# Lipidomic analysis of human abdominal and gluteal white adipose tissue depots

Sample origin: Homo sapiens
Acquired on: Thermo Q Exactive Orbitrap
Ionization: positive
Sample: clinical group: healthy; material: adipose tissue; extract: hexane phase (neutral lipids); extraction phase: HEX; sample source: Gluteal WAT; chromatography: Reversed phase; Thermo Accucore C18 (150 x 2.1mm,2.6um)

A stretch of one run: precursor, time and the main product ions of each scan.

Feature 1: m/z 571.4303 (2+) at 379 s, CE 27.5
**small, ≤ 8 %** 1067.3062 1049.9561 935.4089 778.5598 741.9759 592.1473 559.5600 540.4036 405.0593 276.5083 234.0055 219.4354 180.6562 175.0969 155.0993 150.1213 131.0708 124.0809 107.0707 102.0681 97.1018 96.9658 96.9626 95.0863 90.0637
**medium, 8–33 %** 513.0958 221.1390 164.9210 149.1177 134.0895 117.0918 87.0447 85.1020
**large, > 33 %** 177.1125 133.0863 89.0604

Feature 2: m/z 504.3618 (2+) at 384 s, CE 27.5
**small, ≤ 8 %** 508.3280 469.3527 463.2983 451.2614 447.2660 423.2304 403.2401 313.2749 300.8958 232.9081 213.1125 123.1171
**medium, 8–33 %** 452.2649 424.2343 364.1759 363.1724 347.1777 340.3215 336.1450 335.1409 308.1129 307.1100 102.0919
**large, > 33 %** 448.2701 392.2072 391.2038

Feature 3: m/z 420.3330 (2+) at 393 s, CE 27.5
**small, ≤ 8 %** 294.8795 226.9519 210.0849 191.0708 167.0341 149.1172 107.0860 107.0708 96.9650 60.0816
**medium, 8–33 %** 249.8985 216.9228 209.0815 191.1798 171.1384 164.9210 158.9646 153.1275 151.0967 150.0270 133.0861 121.1015 109.1017 95.0862 90.9773 89.0604 86.1053 83.0862 80.9485 72.0897 66.3028
**large, > 33 %** 195.1231 149.0238 135.1171 85.1019 71.0863

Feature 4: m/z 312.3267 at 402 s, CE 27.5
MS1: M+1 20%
**small, ≤ 8 %** 277.2164 172.2064 107.9673 96.9645 90.9773 65.9070 57.0707
**large, > 33 %** 312.3268

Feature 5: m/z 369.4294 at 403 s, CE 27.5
**small, ≤ 8 %** 324.3266 232.9085 107.9673 95.0861 90.9773 81.0706 80.9486 57.0707
**medium, 8–33 %** 164.9208
**large, > 33 %** 369.4292 327.0787

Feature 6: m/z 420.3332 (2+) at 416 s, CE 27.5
**small, ≤ 8 %** 209.1906 177.1122 97.1017
**medium, 8–33 %** 294.8787 249.8984 226.9522 216.9229 209.0813 191.1801 171.1384 164.9208 158.9645 153.1277 150.0271 149.1328 149.1178 121.1017 109.1018 107.0859 107.0709 95.0861 90.9772 86.1052 83.0862 80.9485 72.0896 66.3052 60.0817
**large, > 33 %** 195.1231 151.0968 149.0236 135.1172 133.0863 89.0604 85.1019 71.0863

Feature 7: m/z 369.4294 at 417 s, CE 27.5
**small, ≤ 8 %** 324.3267 233.0366 232.9082 107.9674 95.0861 90.9772 80.9486
**medium, 8–33 %** 164.9209
**large, > 33 %** 369.4291 327.0786

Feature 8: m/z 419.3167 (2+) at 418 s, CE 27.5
**small, ≤ 8 %** 402.2218 249.8982 184.1055 183.1019 167.0343 164.9208 153.0548 147.0655 129.0550 127.1487 123.1172 80.9486
**medium, 8–33 %** 209.0814 202.1160 201.1125 191.0709 96.9642
**large, > 33 %** 149.0237 85.1019 71.0863

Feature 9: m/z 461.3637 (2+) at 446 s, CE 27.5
**small, ≤ 8 %** 222.8796 191.1795 191.0705 177.0914 164.9207 149.1174 121.1015 120.9876 107.0860 107.0706 97.1017 96.9645 95.0862 83.0862
**medium, 8–33 %** 209.0810 177.1124 167.0342 135.1172 133.0862 99.1174 66.2006
**large, > 33 %** 149.0237 89.0603 85.1019 71.0863

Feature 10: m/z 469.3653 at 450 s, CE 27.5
**small, ≤ 8 %** 96.9644 89.0604
**medium, 8–33 %** 189.0161 171.0056
**large, > 33 %** 469.3652 329.1727

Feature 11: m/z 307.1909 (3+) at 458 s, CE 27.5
**small, ≤ 8 %** 307.1888 222.8795 180.8946 85.1018 71.0863
**medium, 8–33 %** 209.0812 191.0706 167.0342
**large, > 33 %** 164.9209 149.0237

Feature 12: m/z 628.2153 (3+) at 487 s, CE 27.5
**small, ≤ 8 %** 451.3806 227.0401
**medium, 8–33 %** 467.3750 431.0875 421.0858 417.1266 416.1287 415.1284 373.0998 372.1027 371.1019 361.0264 360.0298 359.0289 355.2846 337.2746 301.0589 300.0632 299.0626 287.0074 286.0106 285.0103 263.2372 245.2268 225.0602 225.0435 224.0645 177.1125 133.0863
**large, > 33 %** 593.5145 575.5051 357.0679 356.0713 355.0705 313.2743 223.0640

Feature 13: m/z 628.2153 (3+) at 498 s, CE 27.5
**small, ≤ 8 %** 431.0884 416.1297 375.0781 372.1021 360.0294 345.0678 286.0097 245.2267 225.0610
**medium, 8–33 %** 593.5151 467.3742 451.3800 417.1267 415.1286 373.1008 371.1016 361.0270 359.0290 356.0710 355.2842 355.2122 337.2739 301.0589 300.0627 299.0626 287.0080 285.0101 263.2374 225.0434 223.0643 177.1123 133.0862
**large, > 33 %** 575.5048 357.0679 355.0704 313.2741

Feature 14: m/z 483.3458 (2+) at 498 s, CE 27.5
**small, ≤ 8 %** 343.1884 329.1718 288.9222 284.1786 283.1750 278.8945 220.9351 191.1796 189.1123 178.1158 164.9211 149.1175 134.0895 131.0708 125.0965 121.1017 109.1016 107.0861 97.1016 96.9652 96.9618 95.0861 90.9772 87.0448 85.1018 83.0862 81.0705 80.9485 71.0862 69.0706
**medium, 8–33 %** 357.1474 177.1128 135.1172 133.0863
**large, > 33 %** 483.3448 89.0604

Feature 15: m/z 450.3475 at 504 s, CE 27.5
**medium, 8–33 %** 450.3474 311.2948 102.0919
**large, > 33 %** 368.3529

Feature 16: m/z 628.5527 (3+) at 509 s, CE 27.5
**small, ≤ 8 %** 439.3458 425.1352 415.2538 355.2493 355.2120 341.3054 299.0623 285.0104 245.2265 229.1438 223.0642 163.1482 151.1484
**medium, 8–33 %** 467.3739 451.3790 357.1463 357.0674 356.0713 355.2851 355.0699 337.2740 288.9226 263.2375 177.1122 133.0862
**large, > 33 %** 593.5147 575.5042 313.2741

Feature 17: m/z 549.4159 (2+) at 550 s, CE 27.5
**small, ≤ 8 %** 377.2424 218.9198 216.9235 177.1125 173.1542 155.1433 145.1227 137.1329 135.1171 127.1123 123.1175 121.1016 109.1015 97.1018 96.9642 90.9771 85.1018 83.0862 81.0706
**medium, 8–33 %** 405.2981 383.3161 377.2668 133.0863 95.0861 89.0604
**large, > 33 %** 549.4139 355.2848

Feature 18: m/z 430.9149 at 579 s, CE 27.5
**small, ≤ 8 %** 294.8789 224.1411
**medium, 8–33 %** 226.9521 205.1228 166.0946 158.9645 90.9773
**large, > 33 %** 165.0915 164.0836

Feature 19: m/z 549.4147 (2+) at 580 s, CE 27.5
**small, ≤ 8 %** 1003.7376 228.5959 226.9519 216.9236 177.1126 173.1539 164.9207 149.1175 145.1224 137.1326 135.1173 135.0031 127.1123 123.1174 121.1017 117.0917 111.1175 109.1017 107.0861 102.0681 97.1019 90.9772 87.0449 83.0862
**medium, 8–33 %** 405.2979 383.3160 377.2672 155.1434 133.0863 96.9637 95.0862 89.0604 85.1019 81.0706
**large, > 33 %** 549.4140 355.2849

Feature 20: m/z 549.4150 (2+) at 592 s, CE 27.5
**small, ≤ 8 %** 355.3060 265.2532 226.9521 218.9196 216.9234 177.1127 164.9207 149.1326 149.1176 137.1328 135.1172 127.1124 125.1331 123.1174 121.1017 111.1174 107.9672 102.0681 93.0707 90.9774 87.0447
**medium, 8–33 %** 405.2982 383.3164 377.2673 155.1434 133.0863 109.1017 97.1017 96.9643 95.0862 89.0604 85.1019 83.0862 81.0706
**large, > 33 %** 549.4142 355.2846

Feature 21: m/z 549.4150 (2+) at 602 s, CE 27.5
**small, ≤ 8 %** 272.9034 243.9427 221.1393 218.9205 216.9231 177.1127 173.1541 164.9209 149.1177 137.1328 127.1123 125.1329 123.9411 123.1173 121.1017 111.1174 109.7460 102.0681 87.0449 80.9486
**medium, 8–33 %** 405.2983 383.3163 377.2666 155.1434 135.1174 133.0864 109.1017 97.1019 96.9652 95.0862 89.0604 85.1019 83.0863 81.0706
**large, > 33 %** 549.4140 355.2850

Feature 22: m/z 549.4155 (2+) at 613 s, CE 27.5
**small, ≤ 8 %** 1061.9033 729.1161 226.9519 218.9200 211.2057 191.1797 149.1327 149.1178 146.0944 137.1327 135.1172 135.0031 123.1173 121.1017 117.0915 111.1176 107.9673 107.0861 96.9622 87.0447
**medium, 8–33 %** 405.2983 383.3161 377.2672 355.2850 177.1127 155.1432 133.0862 109.1017 97.1018 96.9655 95.0862 89.0604 85.1018 83.0862 81.0706
**large, > 33 %** 549.4139

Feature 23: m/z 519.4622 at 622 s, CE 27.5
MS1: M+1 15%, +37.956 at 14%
**small, ≤ 8 %** 421.2722 388.7444 329.9168 193.1458 184.9596 167.1117 136.1742 59.0499
**medium, 8–33 %** 314.2772 111.1172 96.9653 95.0861 89.0603 85.1018 71.0863 69.0706 67.0550 57.0708
**large, > 33 %** 519.4694

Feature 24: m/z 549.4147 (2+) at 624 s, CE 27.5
**small, ≤ 8 %** 941.8217 305.4967 226.9517 218.9210 177.1126 173.1545 164.9211 158.9645 151.1484 149.1329 149.1178 145.1228 137.1328 135.1173 131.0711 127.1123 123.1174 121.1018 111.1175 97.1018 96.9640 87.0447 79.0550
**medium, 8–33 %** 405.2983 383.3162 377.2670 155.1434 133.0862 109.1017 95.0862 89.0604 85.1019 83.0863 81.0706
**large, > 33 %** 549.4140 355.2848

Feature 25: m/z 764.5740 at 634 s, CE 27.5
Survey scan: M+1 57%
**large, > 33 %** 102.1283

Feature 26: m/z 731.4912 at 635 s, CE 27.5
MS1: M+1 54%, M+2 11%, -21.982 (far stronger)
**large, > 33 %** 69.0455

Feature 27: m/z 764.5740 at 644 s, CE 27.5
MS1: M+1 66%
**large, > 33 %** 102.1283

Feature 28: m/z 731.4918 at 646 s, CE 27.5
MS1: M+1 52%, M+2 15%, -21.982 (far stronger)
**large, > 33 %** 69.0456

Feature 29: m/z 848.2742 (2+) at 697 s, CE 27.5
**small, ≤ 8 %** 603.5353 576.5067 489.1471 401.0763 359.1189 341.1093 341.0168 303.0211 297.0825 268.9787 265.2527 239.0954 225.0433 209.1026 167.0558
**medium, 8–33 %** 577.5195 575.5044 549.4888 429.0895 419.0868 415.1282 373.0813 371.1018 345.0676 285.0101 223.0639
**large, > 33 %** 359.0289 355.0704 299.0622

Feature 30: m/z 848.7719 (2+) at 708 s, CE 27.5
**small, ≤ 8 %** 415.1283 356.0701 299.0623 285.0104 237.2218 149.1331 137.1330 135.1172 123.1173 121.1017
**medium, 8–33 %** 603.5358 551.5043 359.0295 355.0705 265.2533
**large, > 33 %** 577.5203 575.5046 549.4890
